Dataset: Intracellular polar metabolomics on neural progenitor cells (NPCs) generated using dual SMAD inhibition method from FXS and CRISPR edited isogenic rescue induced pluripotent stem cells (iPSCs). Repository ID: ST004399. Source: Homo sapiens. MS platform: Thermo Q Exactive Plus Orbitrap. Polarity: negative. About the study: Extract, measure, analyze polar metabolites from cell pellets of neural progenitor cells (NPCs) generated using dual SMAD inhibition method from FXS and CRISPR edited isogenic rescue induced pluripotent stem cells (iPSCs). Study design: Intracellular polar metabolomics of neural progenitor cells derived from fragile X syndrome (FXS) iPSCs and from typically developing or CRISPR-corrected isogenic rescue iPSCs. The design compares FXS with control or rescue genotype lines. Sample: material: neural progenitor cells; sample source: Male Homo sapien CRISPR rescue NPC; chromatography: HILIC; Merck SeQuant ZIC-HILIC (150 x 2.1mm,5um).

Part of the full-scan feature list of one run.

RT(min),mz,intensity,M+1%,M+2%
2.62,170.046,8.8e4,-,-
2.62,90.026,8.3e4,-,-
2.62,111.044,8.2e4,-,-
2.65,172.062,4.8e5,-,-
2.65,76.003,4.2e5,-,-
2.65,132.019,2.2e5,-,-
2.65,233.096,2.0e5,-,-
2.65,151.062,2.0e5,-,-
2.65,203.093,1.9e5,-,-
2.65,140.045,1.7e5,-,-
2.65,107.037,1.5e5,-,-
2.65,155.035,1.4e5,-,-
2.65,205.073,1.4e5,-,-
2.65,151.039,1.3e5,-,-
2.65,84.027,1.2e5,-,-
2.65,172.070,1.1e5,-,-
2.65,165.040,1.1e5,-,-
2.65,182.046,1.0e5,-,-
2.65,100.003,1.0e5,-,-
2.65,217.072,1.0e5,-,-
2.65,178.073,9.1e4,-,-
2.65,123.030,8.4e4,-,-
2.65,149.071,8.4e4,-,-
2.65,181.050,7.2e4,-,-
2.69,201.089,1.1e5,-,-
2.69,197.083,9.1e4,-,-
2.69,172.051,8.8e4,-,-
2.70,392.317,1.1e5,25,-
2.72,91.021,6.1e5,-,-
2.72,192.087,5.4e5,-,-
2.72,147.030,1.5e5,-,-
2.72,118.004,1.1e5,-,-
2.72,115.014,1.1e5,-,-
2.72,108.032,8.6e4,-,-
2.72,187.073,8.5e4,-,-
2.72,140.950,8.4e4,-,-
2.72,137.046,8.1e4,-,-
2.72,106.043,7.5e4,-,-
2.74,169.097,5.2e5,-,-
2.74,74.989,1.0e5,-,-
2.76,170.081,7.6e4,-,-
2.79,131.035,8.4e5,-,-
2.79,212.057,8.7e4,-,-
2.79,189.041,7.4e4,-,-
2.81,134.041,9.0e4,-,-
2.86,115.039,5.5e5,-,-
2.88,133.051,8.3e5,-,-
2.91,100.945,2.7e5,-,-
2.91,212.075,1.4e5,-,-
2.91,98.035,1.1e5,-,-
2.91,97.003,1.1e5,-,-
2.91,104.024,8.6e4,-,-
2.91,218.068,8.3e4,-,-
2.91,100.003,7.6e4,-,-
2.91,168.049,7.5e4,-,-
2.91,121.003,7.3e4,-,-
2.93,136.039,1.0e5,-,-
2.93,84.027,7.5e4,-,-
2.98,426.287,7.8e5,26,5
2.98,97.065,1.3e5,-,-
3.00,188.093,1.6e5,-,-
3.03,148.043,1.4e5,-,-
3.03,190.965,8.6e4,-,-
3.05,209.045,1.2e5,-,-
3.07,192.980,8.4e4,-,-
3.10,133.051,5.4e5,10,-
3.10,136.050,4.1e5,-,-
3.10,192.049,1.9e5,-,-
3.10,277.060,8.9e4,-,-
3.12,135.011,7.1e5,14,-
3.12,248.973,6.3e5,-,-
3.12,197.092,1.2e5,-,-
3.12,154.086,9.4e4,-,-
3.15,191.057,4.2e5,-,-
3.15,79.956,2.0e5,-,-
3.15,364.020,1.6e5,-,-
3.15,188.038,8.1e4,-,-
3.15,136.990,7.4e4,-,-
3.17,125.034,5.9e5,-,-
3.17,143.070,1.2e5,-,-
3.17,126.018,1.0e5,-,-
3.17,98.035,1.0e5,-,-
3.17,115.014,8.2e4,-,-
3.17,137.046,8.0e4,-,-
3.17,100.003,7.2e4,-,-
3.19,86.939,8.6e5,-,-
3.19,133.051,6.5e5,-,-
3.19,241.083,3.9e5,-,-
3.19,97.003,8.5e4,-,-
3.19,167.034,7.2e4,-,-
3.22,155.035,1.2e5,-,-
3.22,147.030,1.0e5,-,-
3.22,149.071,8.3e4,-,-
3.24,142.040,1.2e5,-,-
3.24,117.927,9.8e4,-,-
3.24,122.071,9.1e4,-,-
3.24,182.046,7.6e4,-,-
3.24,170.046,7.4e4,-,-
3.27,135.970,2.6e5,-,-
3.27,111.044,8.7e4,-,-
3.29,96.984,1.0e5,-,-
3.31,153.055,7.2e4,-,-
3.34,133.051,6.5e5,-,-
3.34,132.867,1.1e5,-,-
3.34,158.081,1.1e5,-,-
3.34,357.062,1.1e5,-,-
3.34,108.032,8.8e4,-,-
3.34,218.068,8.5e4,-,-
3.34,168.049,8.5e4,-,-
3.34,114.935,7.6e4,-,-
3.34,188.038,7.6e4,-,-
3.36,222.024,1.3e5,-,-
3.36,124.990,1.3e5,-,-
3.36,202.017,1.1e5,-,-
3.36,146.027,1.1e5,-,-
3.36,140.071,1.0e5,-,-
3.36,164.034,8.0e4,-,-
3.41,347.988,1.1e5,12,10
3.43,133.013,7.6e5,5,-
3.43,183.066,3.7e5,-,-
3.43,140.034,3.1e5,-,-
3.43,123.901,1.6e5,-,-
3.43,186.040,1.2e5,-,-
3.43,168.029,1.1e5,-,-
3.43,100.984,9.0e4,-,-
3.43,156.066,7.5e4,-,-
3.46,116.927,7.4e5,-,-
3.46,174.022,4.2e5,-,-
3.46,129.055,4.2e5,-,-
3.46,157.013,7.4e4,-,-
3.48,204.033,1.3e5,-,-
3.51,117.054,2.0e5,-,-
3.53,96.984,1.0e5,-,-
3.53,154.050,7.6e4,-,-
3.58,104.024,8.5e4,-,-
3.58,123.030,7.5e4,-,-
3.58,94.040,7.4e4,-,-
3.58,326.188,2.0e5,-,-
3.60,80.964,8.2e5,-,-
3.60,297.153,4.2e5,22,-
3.60,154.983,2.6e5,-,-
3.60,203.001,1.8e5,-,-
3.63,106.980,7.8e5,-,-
3.63,120.995,5.5e5,-,-
3.63,188.038,9.9e4,-,-
3.65,139.974,7.5e4,-,-
3.67,87.044,8.5e5,-,-
3.67,133.991,5.7e5,-,-
3.67,210.931,1.0e5,-,-
3.67,125.043,7.6e4,-,-
3.72,150.055,6.0e5,11,-
3.72,76.003,4.1e5,-,-
3.72,94.003,3.1e5,-,-
3.72,120.019,2.6e5,-,-
3.72,93.044,2.2e5,-,-
3.72,115.014,2.0e5,-,-
3.72,166.061,1.9e5,-,-
3.72,177.022,1.6e5,-,-
3.72,140.045,1.5e5,-,-
3.72,79.029,1.5e5,-,-
3.72,100.003,1.3e5,-,-
3.72,84.027,1.3e5,-,-
3.72,195.905,1.3e5,-,-
3.72,170.046,1.1e5,-,-
3.72,136.014,1.0e5,-,-
3.72,92.032,9.9e4,-,-
3.72,172.070,9.4e4,-,-
3.72,155.045,9.0e4,-,-
3.72,149.054,8.9e4,-,-
3.72,178.072,8.7e4,-,-
3.72,180.077,8.5e4,-,-
3.72,172.051,8.1e4,-,-
3.72,146.045,8.0e4,-,-
3.72,220.083,7.9e4,-,-
3.72,153.066,7.6e4,-,-
3.72,122.054,7.3e4,-,-
3.74,265.148,2.9e5,-,-
3.74,138.055,1.5e5,-,-
3.74,136.998,1.1e5,-,-
3.74,118.003,1.1e5,-,-
3.74,227.067,9.6e4,-,-
3.77,194.905,6.8e5,-,-
3.77,166.050,2.5e5,-,-
3.77,169.069,2.2e5,-,-
3.77,150.041,1.4e5,-,-
3.77,122.060,9.9e4,-,-
3.79,179.034,9.5e4,-,-
3.82,210.931,9.9e4,-,-
3.82,114.935,9.0e4,-,-
3.84,208.934,2.4e5,-,-
3.84,155.070,9.9e4,-,-
3.86,108.032,8.9e4,-,-
3.86,190.061,7.8e4,-,-
3.89,194.939,1.3e5,-,-
3.91,136.990,1.8e5,-,-
3.91,94.040,1.2e5,-,-
3.91,95.060,8.9e4,-,-
3.91,158.054,7.6e4,-,-
3.94,133.051,7.4e5,-,-
3.94,76.003,3.0e5,-,-
